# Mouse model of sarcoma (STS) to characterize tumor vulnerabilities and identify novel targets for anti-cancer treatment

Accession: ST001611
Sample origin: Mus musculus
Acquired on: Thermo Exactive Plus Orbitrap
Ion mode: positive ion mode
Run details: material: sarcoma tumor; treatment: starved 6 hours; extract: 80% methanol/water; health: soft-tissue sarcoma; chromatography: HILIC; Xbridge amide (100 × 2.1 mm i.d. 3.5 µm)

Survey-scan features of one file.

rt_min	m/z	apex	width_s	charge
2.78	432.281	1.8e5	7	1
2.78	336.053	1.1e5	9	-
2.78	79.021	1.1e5	15	-
2.78	361.274	7.1e4	11	-
2.78	504.345	6.3e4	13	-
2.78	442.060	6.2e4	8	-
2.78	82.537	5.2e4	19	-
2.78	190.054	4.8e4	14	-
2.78	283.050	4.7e4	6	-
2.78	596.371	4.3e4	7	-
2.78	621.303	3.9e4	9	-
2.78	435.395	3.7e4	18	-
2.78	725.397	3.7e4	13	-
2.78	168.123	3.3e4	5	-
2.78	707.077	3.1e4	7	-
2.78	168.033	3.0e4	7	-
2.80	358.296	2.3e5	7	1
2.80	176.038	2.2e5	15	-
2.80	456.406	1.5e5	12	1
2.80	476.307	1.1e5	8	-
2.80	572.372	1.0e5	8	-
2.80	227.176	9.1e4	7	-
2.80	445.971	7.8e4	7	-
2.80	189.124	6.0e4	6	-
2.80	461.411	5.3e4	13	-
2.80	240.232	5.1e4	6	-
2.80	490.330	4.2e4	5	-
2.80	524.298	3.2e4	8	-
2.80	826.538	3.2e4	9	-
2.80	552.061	3.2e4	7	-
2.80	297.127	2.5e4	11	-
2.80	566.345	2.5e4	8	-
2.80	304.229	2.5e4	7	-
2.80	109.101	2.4e4	11	-
2.80	95.086	2.3e4	9	-
2.80	712.067	2.3e4	5	-
2.82	121.040	3.0e5	12	1
2.82	343.296	3.0e5	6	1
2.82	542.324	2.5e5	12	1
2.82	528.309	1.9e5	7	1
2.82	530.325	9.2e4	7	1
2.82	548.276	9.0e4	6	-
2.82	185.129	7.1e4	7	-
2.82	302.124	7.1e4	8	-
2.82	98.975	6.4e4	29	-
2.82	279.171	5.4e4	14	-
2.82	160.133	3.8e4	12	-
2.82	182.031	3.7e4	9	-
2.82	822.564	3.5e4	16	-
2.82	306.243	3.5e4	12	-
2.82	243.171	3.0e4	7	-
2.84	583.325	2.3e5	9	1
2.84	302.215	1.7e5	6	1
2.84	601.335	1.4e5	15	1
2.84	148.043	1.2e5	31	-
2.84	356.280	1.2e5	8	1
2.84	486.296	6.1e4	6	-
2.84	173.129	5.7e4	14	-
2.84	488.313	5.7e4	6	-
2.84	106.032	4.7e4	12	-
2.84	104.992	3.0e4	11	-
2.84	221.021	2.7e4	8	-
2.84	820.549	2.5e4	12	-
2.84	680.480	2.2e4	29	-
2.86	550.388	4.6e5	8	1
2.86	548.372	4.5e5	7	1
2.86	462.299	4.2e5	6	1
2.86	366.264	2.2e5	6	1
2.86	470.385	1.9e5	8	1
2.86	452.314	1.3e5	7	1
2.86	364.191	6.8e4	12	-
2.86	341.305	5.1e4	21	-
2.86	373.324	5.1e4	6	-
2.86	233.150	4.8e4	9	-
2.86	576.402	4.5e4	7	-
2.86	118.123	3.4e4	13	-
2.86	72.081	3.4e4	13	-
2.86	566.321	2.8e4	11	-
2.86	89.079	2.7e4	11	-
2.86	702.214	2.7e4	12	-
2.86	853.556	2.4e4	22	-
2.86	292.264	2.4e4	18	-
2.88	250.094	3.2e5	8	1
2.88	460.280	1.1e5	6	-
2.88	536.372	5.4e4	8	-
2.90	468.369	3.0e5	7	1
2.90	288.290	2.8e5	12	1
2.90	127.050	2.5e5	12	-
2.90	125.000	1.8e5	16	-
2.90	278.248	1.8e5	18	1
2.90	131.092	1.2e5	11	-
2.90	130.086	9.6e4	21	-
2.90	774.564	4.9e4	11	-
2.90	500.279	4.0e4	5	-
2.90	384.384	3.9e4	20	-
2.90	130.588	3.9e4	8	-
2.90	604.434	3.5e4	14	-
2.90	131.342	3.4e4	7	-
2.90	339.290	2.2e4	7	-
2.92	444.370	5.0e5	8	1
